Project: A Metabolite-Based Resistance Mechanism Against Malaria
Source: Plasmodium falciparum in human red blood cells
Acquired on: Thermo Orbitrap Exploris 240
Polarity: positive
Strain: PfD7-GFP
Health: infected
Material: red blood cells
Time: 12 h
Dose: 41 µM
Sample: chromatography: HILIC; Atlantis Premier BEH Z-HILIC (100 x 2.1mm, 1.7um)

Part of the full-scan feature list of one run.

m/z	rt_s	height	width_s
840.387	799	8.7e4	9
799.580	799	7.4e4	21
759.401	800	1.2e5	13
840.332	800	1.0e5	12
841.445	800	6.1e5	30
896.587	800	1.6e5	16
896.468	800	1.4e5	8
889.998	800	1.1e5	9
779.700	800	1.1e5	29
891.236	800	9.9e4	14
846.555	800	7.1e4	19
890.588	801	4.4e5	14
846.721	801	1.6e5	5
841.723	801	1.2e5	16
857.468	801	1.1e5	11
838.997	801	7.6e4	4
759.253	801	7.3e4	14
805.686	801	7.0e4	12
797.999	801	7.0e4	18
843.444	802	1.3e5	12
857.368	802	1.1e5	6
892.000	802	1.0e5	4
757.651	802	9.7e4	11
759.351	802	9.6e4	9
889.645	802	8.9e4	10
794.684	802	7.9e4	11
796.103	802	7.2e4	9
849.277	802	7.2e4	16
890.647	803	5.8e5	10
797.053	803	4.7e5	13
797.159	803	4.6e5	28
757.401	803	2.1e5	6
757.050	803	1.5e5	13
136.106	803	1.4e5	6
846.888	803	1.3e5	11
779.609	803	1.2e5	6
838.831	803	1.2e5	5
846.998	803	9.4e4	4
721.192	803	9.2e4	12
779.517	803	8.6e4	8
842.886	803	7.5e4	5
847.110	803	7.1e4	18
891.296	803	7.0e4	8
890.705	804	5.6e5	18
797.106	804	5.6e5	15
841.167	804	5.5e5	15
797.211	804	4.8e5	12
841.612	804	3.2e5	5
890.528	804	2.7e5	30
891.059	804	2.5e5	17
797.423	804	2.5e5	4
840.444	804	1.8e5	5
169.094	804	1.7e5	8
843.556	804	1.4e5	7
721.239	804	1.1e5	7
896.822	804	9.9e4	8
840.555	804	9.5e4	20
857.669	804	9.5e4	15
213.098	804	9.2e4	5
893.058	804	9.2e4	8
841.945	804	9.1e4	10
759.653	804	8.4e4	10
482.153	804	8.4e4	7
850.335	804	8.2e4	5
779.426	804	7.6e4	29
893.413	804	6.7e4	5
841.056	805	2.9e5	6
890.469	805	2.9e5	6
896.645	805	1.7e5	4
799.158	805	9.9e4	16
721.145	805	7.2e4	6
798.316	805	7.2e4	5
89.097	807	1.8e5	7
86.096	808	1.6e5	26
103.123	808	1.4e5	10
262.139	808	1.3e5	12
102.091	810	9.7e4	7
393.338	810	6.9e4	43
375.321	812	1.9e5	15
142.086	812	7.9e4	6
205.118	813	1.9e5	7
241.031	813	7.7e4	7
349.208	814	1.4e5	6
805.633	814	9.0e4	6
846.608	814	8.7e4	12
846.665	814	8.0e4	17
364.065	814	7.2e4	17
184.076	815	1.7e5	4
723.191	815	6.8e4	7
846.720	816	1.1e5	9
511.096	816	7.2e4	7
186.077	816	6.8e4	46
337.171	817	4.9e5	12
838.832	817	7.4e4	7
261.037	817	6.6e4	18
219.005	818	1.8e5	16
893.176	818	1.0e5	14
838.165	818	8.6e4	17
759.201	818	7.2e4	13
184.078	818	7.1e4	44
